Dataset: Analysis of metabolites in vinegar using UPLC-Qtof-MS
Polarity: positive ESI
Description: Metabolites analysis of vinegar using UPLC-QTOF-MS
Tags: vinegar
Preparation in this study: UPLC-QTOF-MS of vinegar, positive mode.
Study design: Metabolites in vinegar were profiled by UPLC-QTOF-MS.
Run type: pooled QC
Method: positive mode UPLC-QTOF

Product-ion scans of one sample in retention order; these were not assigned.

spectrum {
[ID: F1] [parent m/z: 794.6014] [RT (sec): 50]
184.0723 <219>
782.5734 <250>
794.6083 <999>
}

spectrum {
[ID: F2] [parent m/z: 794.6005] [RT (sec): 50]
184.0725 <256>
782.5710 <543>
794.6060 <999>
}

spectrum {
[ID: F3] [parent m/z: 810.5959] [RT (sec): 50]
184.0726 <170>
808.5864 <128>
810.6027 <999>
}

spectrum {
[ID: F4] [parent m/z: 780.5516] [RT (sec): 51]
184.0724 <347>
627.5386 <57>
768.5901 <413>
780.5602 <999>
}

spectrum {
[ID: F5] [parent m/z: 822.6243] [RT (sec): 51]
184.0732 <183>
185.0750 <9>
549.0479 <6>
549.4872 <7>
761.4642 <16>
763.4600 <12>
804.5519 <6>
804.5838 <6>
808.5978 <6>
820.4758 <8>
820.6214 <272>
822.6342 <999>
}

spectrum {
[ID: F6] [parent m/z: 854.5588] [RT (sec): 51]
184.0726 <151>
629.3970 <29>
669.4265 <12>
671.4897 <13>
709.4598 <24>
709.4882 <15>
795.4501 <18>
795.4876 <16>
795.5136 <30>
822.5513 <29>
822.6263 <529>
822.6937 <14>
854.5699 <999>
}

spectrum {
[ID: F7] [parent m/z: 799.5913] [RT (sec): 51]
184.0710 <295>
185.0746 <72>
186.0771 <34>
649.5110 <88>
731.4909 <34>
731.5182 <17>
781.5615 <66>
790.5145 <44>
790.5687 <636>
790.5926 <314>
790.6423 <162>
799.5961 <999>
}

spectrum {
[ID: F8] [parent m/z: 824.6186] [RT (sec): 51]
184.0725 <176>
185.0723 <11>
551.5118 <6>
765.4555 <17>
800.6133 <200>
800.6680 <19>
801.0726 <8>
824.6308 <999>
}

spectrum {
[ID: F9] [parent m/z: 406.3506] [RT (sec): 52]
256.2662 <119>
300.2933 <999>
344.3206 <592>
}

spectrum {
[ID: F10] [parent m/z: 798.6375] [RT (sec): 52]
184.0735 <118>
786.6024 <999>
}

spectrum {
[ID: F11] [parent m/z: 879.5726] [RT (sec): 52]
184.0676 <31>
184.0829 <31>
860.5427 <122>
860.6035 <999>
861.5604 <122>
}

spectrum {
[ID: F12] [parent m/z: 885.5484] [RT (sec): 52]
184.0738 <183>
805.5420 <135>
805.5742 <22>
820.4922 <68>
879.5836 <999>
879.6818 <71>
885.5508 <542>
}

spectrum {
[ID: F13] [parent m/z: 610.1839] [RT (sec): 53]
221.0836 <173>
267.0036 <31>
281.0516 <121>
355.0732 <999>
371.0974 <29>
400.9785 <24>
400.9932 <31>
415.0410 <85>
489.0578 <32>
577.1381 <27>
610.1892 <131>
}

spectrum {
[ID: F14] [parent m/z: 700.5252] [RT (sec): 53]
221.0926 <96>
281.0525 <130>
299.0597 <60>
326.9781 <62>
337.2767 <372>
355.0730 <999>
364.2628 <107>
371.1040 <50>
415.0440 <141>
460.2988 <37>
}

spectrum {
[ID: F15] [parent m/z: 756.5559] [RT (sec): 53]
184.0736 <344>
601.5242 <11>
603.5387 <8>
603.5582 <8>
615.5516 <8>
744.4536 <15>
744.5942 <252>
756.5625 <999>
}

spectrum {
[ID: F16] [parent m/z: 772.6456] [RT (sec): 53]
184.0720 <999>
185.0753 <47>
186.0729 <22>
756.5610 <442>
}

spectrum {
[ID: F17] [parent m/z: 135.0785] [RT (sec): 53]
53.0383 <56>
78.0336 <330>
80.0490 <999>
91.0532 <28>
96.0426 <38>
106.0271 <40>
123.0553 <184>
}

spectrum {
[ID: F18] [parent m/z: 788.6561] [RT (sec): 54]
184.0730 <147>
782.5750 <999>
}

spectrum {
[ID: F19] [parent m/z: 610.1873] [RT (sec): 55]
147.0650 <26>
221.0849 <156>
267.0009 <49>
281.0534 <206>
341.0187 <20>
355.0733 <999>
371.1049 <22>
400.9815 <32>
400.9996 <27>
415.0456 <165>
489.0607 <56>
503.0997 <23>
577.1400 <21>
}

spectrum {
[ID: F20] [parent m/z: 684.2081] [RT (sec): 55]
221.0833 <137>
281.0500 <74>
295.1043 <51>
341.0194 <185>
355.0717 <491>
400.9875 <43>
415.0346 <39>
429.0966 <999>
489.0559 <37>
684.2020 <345>
}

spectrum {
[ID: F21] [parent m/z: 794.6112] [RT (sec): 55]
184.0738 <212>
653.5449 <7>
770.6089 <101>
794.6114 <999>
}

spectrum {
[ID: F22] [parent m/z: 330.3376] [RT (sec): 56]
70.0624 <31>
98.9857 <31>
106.0862 <54>
171.0565 <32>
256.2631 <833>
277.2144 <31>
295.2234 <32>
295.2383 <21>
300.2897 <48>
312.3168 <33>
312.3301 <82>
313.1180 <44>
318.2985 <914>
330.3390 <999>
}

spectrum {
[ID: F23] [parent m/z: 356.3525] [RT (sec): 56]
88.0718 <8>
102.0861 <44>
161.1015 <22>
177.0917 <58>
312.3242 <46>
330.3416 <197>
338.3447 <160>
356.3564 <999>
}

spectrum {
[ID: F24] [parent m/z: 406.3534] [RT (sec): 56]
132.1039 <7>
146.1148 <11>
238.2556 <8>
256.2634 <38>
283.2096 <6>
300.2915 <274>
344.3192 <163>
356.3483 <7>
356.3670 <6>
371.2552 <7>
388.3293 <7>
388.3496 <13>
406.3580 <999>
}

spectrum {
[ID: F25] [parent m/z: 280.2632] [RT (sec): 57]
57.0693 <79>
121.0309 <35>
149.0232 <952>
150.0271 <999>
201.0463 <74>
202.0508 <365>
}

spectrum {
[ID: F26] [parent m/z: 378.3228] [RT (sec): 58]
83.0860 <31>
228.2291 <76>
272.2568 <631>
316.2753 <60>
316.2953 <60>
358.3687 <223>
378.3278 <999>
}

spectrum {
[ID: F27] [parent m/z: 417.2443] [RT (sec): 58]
71.0828 <21>
95.0829 <97>
119.0869 <109>
147.1169 <121>
155.0075 <155>
215.1742 <55>
239.2346 <77>
247.2042 <118>
263.2321 <223>
295.2374 <171>
363.3040 <48>
381.3199 <999>
399.3162 <100>
}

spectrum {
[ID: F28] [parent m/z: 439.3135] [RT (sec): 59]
95.0845 <223>
105.0682 <59>
155.0097 <237>
155.0220 <95>
173.1390 <100>
189.1247 <52>
189.1624 <105>
189.1721 <52>
197.1322 <107>
281.1490 <64>
393.3109 <605>
421.1324 <78>
421.3144 <665>
439.3136 <999>
}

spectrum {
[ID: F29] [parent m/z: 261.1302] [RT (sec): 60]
70.0602 <16>
70.0667 <49>
89.0627 <93>
173.0937 <155>
181.0985 <106>
243.1445 <123>
261.1342 <999>
}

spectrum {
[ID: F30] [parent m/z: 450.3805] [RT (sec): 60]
300.2899 <112>
344.3176 <160>
388.3448 <43>
450.3813 <999>
}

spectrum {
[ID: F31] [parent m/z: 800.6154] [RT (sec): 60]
184.0726 <245>
756.5594 <792>
782.5643 <37>
782.5961 <18>
800.6218 <999>
}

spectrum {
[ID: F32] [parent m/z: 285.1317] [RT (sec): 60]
61.0299 <27>
67.0551 <21>
69.0321 <22>
83.0492 <24>
93.0690 <80>
117.0593 <38>
121.0681 <96>
130.0581 <30>
130.0710 <40>
143.0730 <21>
149.0221 <999>
157.0755 <99>
158.0657 <33>
187.0555 <96>
201.0486 <341>
225.9616 <66>
225.9745 <39>
268.1753 <29>
279.0929 <321>
}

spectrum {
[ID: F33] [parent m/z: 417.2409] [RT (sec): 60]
67.0528 <48>
69.0718 <49>
88.0737 <37>
89.0707 <37>
93.0675 <76>
95.0852 <38>
109.1006 <62>
119.0820 <150>
123.0617 <22>
123.1178 <65>
147.1090 <119>
155.0121 <171>
239.1718 <61>
263.2379 <64>
263.2482 <255>
330.3380 <999>
363.3043 <37>
381.3165 <77>
399.3272 <235>
399.3488 <39>
}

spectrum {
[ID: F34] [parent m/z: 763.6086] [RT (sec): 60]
171.1451 <13>
184.0726 <174>
185.0764 <33>
186.0774 <27>
186.0912 <13>
274.2772 <22>
446.3161 <35>
622.5074 <86>
622.5322 <24>
763.6036 <999>
}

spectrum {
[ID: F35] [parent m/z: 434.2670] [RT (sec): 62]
81.0683 <24>
88.0749 <23>
95.0843 <28>
98.9835 <27>
106.0847 <25>
109.0997 <31>
133.0991 <22>
137.1329 <22>
155.0101 <195>
175.1469 <22>
231.2533 <27>
245.2281 <84>
257.2677 <202>
263.2366 <135>
275.2794 <999>
}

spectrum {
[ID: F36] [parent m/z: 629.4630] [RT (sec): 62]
256.2635 <263>
274.2743 <999>
275.2808 <23>
300.2903 <30>
318.3004 <250>
}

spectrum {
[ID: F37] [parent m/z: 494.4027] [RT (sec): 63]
88.0738 <11>
89.0600 <10>
133.0870 <12>
177.1145 <9>
256.2658 <301>
300.2936 <53>
318.3027 <295>
344.3193 <79>
388.3437 <51>
423.3398 <8>
432.3739 <13>
492.8932 <6>
494.4099 <999>
}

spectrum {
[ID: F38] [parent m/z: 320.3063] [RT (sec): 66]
70.0645 <20>
88.0750 <54>
89.0786 <26>
102.0904 <22>
103.0927 <17>
212.2411 <16>
256.2628 <134>
257.2664 <164>
258.2708 <737>
302.2971 <69>
320.3089 <999>
}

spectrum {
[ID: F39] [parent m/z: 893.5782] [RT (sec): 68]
184.0673 <59>
184.0766 <24>
274.2875 <29>
344.3228 <65>
344.3397 <48>
388.3415 <57>
494.4035 <847>
494.4305 <26>
838.5622 <84>
838.5744 <50>
893.5783 <999>
}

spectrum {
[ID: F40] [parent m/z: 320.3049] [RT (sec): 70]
88.0753 <50>
102.0892 <20>
256.2645 <184>
257.2681 <199>
258.2712 <999>
302.2972 <83>
}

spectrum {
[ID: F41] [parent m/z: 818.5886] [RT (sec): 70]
184.0718 <213>
756.5563 <999>
818.5980 <710>
}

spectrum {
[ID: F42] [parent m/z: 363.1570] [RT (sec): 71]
122.0693 <37>
146.1180 <24>
256.2646 <60>
257.2680 <165>
265.1138 <24>
300.2906 <309>
301.2950 <999>
345.3172 <26>
}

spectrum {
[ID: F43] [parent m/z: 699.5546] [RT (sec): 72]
274.2735 <763>
281.0586 <101>
283.0476 <101>
283.0629 <67>
344.3071 <37>
388.3474 <79>
538.4185 <743>
538.4420 <999>
}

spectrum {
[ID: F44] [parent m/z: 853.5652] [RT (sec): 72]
184.0721 <137>
756.5607 <999>
823.5785 <28>
835.5567 <37>
}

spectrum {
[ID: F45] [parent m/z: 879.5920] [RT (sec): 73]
184.0728 <105>
496.3354 <13>
580.5375 <44>
672.4202 <39>
781.5602 <25>
796.5369 <43>
806.5523 <9>
830.5624 <78>
847.4974 <9>
849.5928 <26>
853.5698 <159>
853.6027 <110>
861.5814 <186>
862.5452 <27>
879.5847 <999>
}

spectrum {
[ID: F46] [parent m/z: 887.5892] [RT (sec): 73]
184.0706 <92>
262.0561 <8>
274.2769 <12>
674.4546 <38>
714.4790 <59>
832.5923 <140>
840.5546 <14>
843.5674 <14>
879.5729 <317>
879.6202 <188>
879.6870 <43>
887.5923 <999>
}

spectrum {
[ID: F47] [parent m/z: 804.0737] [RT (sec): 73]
184.0725 <370>
745.4811 <146>
796.6091 <999>
}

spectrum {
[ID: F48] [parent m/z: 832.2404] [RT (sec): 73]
184.0723 <921>
281.0502 <45>
355.0717 <101>
429.0898 <38>
674.4507 <32>
687.4962 <73>
745.4755 <84>
745.5081 <67>
773.5050 <54>
804.5578 <999>
804.6237 <75>
832.2408 <182>
}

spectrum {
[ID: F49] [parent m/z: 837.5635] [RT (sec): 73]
184.0729 <377>
185.0787 <29>
773.4806 <20>
778.5005 <93>
780.5579 <36>
819.5577 <21>
819.5859 <29>
832.2192 <38>
832.5814 <999>
}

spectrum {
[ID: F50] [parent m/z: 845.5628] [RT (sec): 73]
184.0734 <127>
778.4880 <31>
778.5410 <77>
780.5666 <123>
827.5758 <42>
837.5230 <43>
837.5543 <132>
837.6052 <999>
837.6460 <245>
837.6875 <43>
845.5712 <726>
}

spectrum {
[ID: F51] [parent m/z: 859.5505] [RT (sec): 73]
184.0766 <776>
579.3887 <110>
673.4680 <238>
674.4783 <119>
790.5727 <322>
827.5507 <198>
845.5414 <833>
845.5682 <999>
}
